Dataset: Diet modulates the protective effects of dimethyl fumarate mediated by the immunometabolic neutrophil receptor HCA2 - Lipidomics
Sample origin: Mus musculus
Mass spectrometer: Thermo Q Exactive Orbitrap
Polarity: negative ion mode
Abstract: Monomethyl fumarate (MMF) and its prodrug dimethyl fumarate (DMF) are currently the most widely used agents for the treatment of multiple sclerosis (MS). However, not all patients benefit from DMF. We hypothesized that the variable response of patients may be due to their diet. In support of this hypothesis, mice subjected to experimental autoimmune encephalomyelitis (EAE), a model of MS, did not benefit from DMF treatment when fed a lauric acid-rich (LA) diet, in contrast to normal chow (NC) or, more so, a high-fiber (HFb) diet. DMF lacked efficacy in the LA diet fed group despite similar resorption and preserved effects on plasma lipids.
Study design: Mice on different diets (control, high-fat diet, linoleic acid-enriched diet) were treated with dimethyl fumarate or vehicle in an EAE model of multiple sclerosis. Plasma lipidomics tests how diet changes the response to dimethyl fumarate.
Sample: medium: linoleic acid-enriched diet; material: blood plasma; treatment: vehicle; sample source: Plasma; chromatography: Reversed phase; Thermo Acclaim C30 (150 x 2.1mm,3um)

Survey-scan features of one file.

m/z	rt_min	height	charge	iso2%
818.546	9.22	7.1e5	-	-
771.562	9.22	6.3e5	-	-
293.176	9.22	6.1e5	-	-
675.518	9.22	5.8e5	-	-
834.564	9.22	5.1e5	-	-
1667.113	9.22	3.2e5	-	-
1573.121	9.22	2.7e5	-	-
2308.654	9.22	2.3e5	-	-
2395.717	9.28	1.1e6	1	88
872.602	9.28	1.0e6	1	-
877.579	9.28	7.5e5	-	-
2437.691	9.28	6.6e5	1	96
2305.650	9.28	5.0e5	1	-
844.599	9.28	3.2e5	-	-
829.207	9.28	2.0e5	-	-
964.551	9.35	9.4e5	-	-
848.545	9.35	6.7e5	1	-
1722.112	9.35	5.9e5	1	-
2402.675	9.35	5.0e5	-	-
2377.661	9.35	4.9e5	-	-
1696.099	9.35	2.8e5	1	-
761.583	9.40	8.2e5	-	-
938.537	9.40	7.5e5	-	-
361.163	9.40	3.1e5	-	-
890.591	9.40	2.7e5	-	-
2479.660	9.40	2.1e5	-	-
750.529	9.40	1.6e5	-	-
1623.149	9.47	9.3e5	1	60
834.528	9.47	4.2e5	-	-
988.551	9.47	3.0e5	-	-
1649.168	9.52	1.1e6	1	51
811.620	9.52	1.1e6	-	-
736.578	9.52	1.0e6	-	-
2390.756	9.52	1.0e6	1	-
863.557	9.52	9.6e5	-	-
1704.142	9.52	8.7e5	1	-
2364.742	9.52	8.3e5	1	-
1499.086	9.52	6.6e5	1	-
2433.736	9.52	3.8e5	-	-
1598.137	9.52	3.8e5	1	-
2458.738	9.52	3.5e5	-	-
896.602	9.52	3.2e5	-	-
842.547	9.52	2.7e5	-	-
1648.154	9.52	2.5e5	-	-
2461.676	9.52	1.8e5	1	-
2511.685	9.52	1.7e5	-	-
2419.717	9.58	8.2e5	1	-
1574.134	9.58	8.2e5	1	58
828.683	9.58	5.2e5	-	-
2500.701	9.58	4.5e5	1	-
1761.113	9.58	3.9e5	1	-
2488.703	9.58	3.9e5	1	103
2426.687	9.58	3.6e5	1	80
1601.062	9.58	3.3e5	-	-
769.502	9.58	3.1e5	-	-
1631.200	9.58	3.0e5	1	-
2450.705	9.58	2.6e5	1	-
1543.167	9.58	2.5e5	-	-
2470.728	9.58	2.4e5	1	-
2513.708	9.58	2.3e5	1	-
2518.691	9.58	1.8e5	1	-
874.610	9.58	1.5e5	-	-
760.551	9.58	1.1e5	-	-
2555.672	9.64	1.0e6	1	-
1795.090	9.64	8.0e5	-	-
828.512	9.64	7.9e5	-	-
2579.655	9.64	7.8e5	-	-
1632.111	9.64	7.5e5	-	-
2581.671	9.64	6.8e5	1	46
819.579	9.64	6.2e5	-	-
1686.171	9.64	6.1e5	1	-
2577.649	9.64	3.3e5	-	-
2527.702	9.64	3.3e5	1	-
912.571	9.64	2.9e5	-	-
2604.665	9.64	2.7e5	-	-
2544.679	9.64	2.6e5	1	-
2435.714	9.64	2.0e5	-	-
2589.659	9.64	1.8e5	-	-
858.605	9.71	4.1e5	-	-
967.553	9.71	2.8e5	-	-
2570.687	9.71	2.2e5	1	92
1788.140	9.71	2.0e5	-	-
1711.101	9.71	1.8e5	-	-
2602.659	9.71	1.6e5	-	-
2614.678	9.71	1.6e5	1	-
946.579	9.78	7.3e5	1	-
1021.525	9.78	5.3e5	1	-
1730.155	9.78	3.8e5	1	-
869.610	9.78	3.4e5	-	-
756.519	9.78	3.3e5	-	-
2491.718	9.78	3.2e5	-	-
676.529	9.78	3.1e5	-	-
1805.101	9.78	2.9e5	1	80
1556.092	9.78	2.4e5	1	-
844.563	9.78	2.4e5	-	-
854.524	9.78	2.2e5	-	-
1831.120	9.78	2.1e5	1	-
1798.141	9.78	1.5e5	-	-
851.630	9.83	8.4e5	1	-
1708.159	9.83	6.0e5	-	-
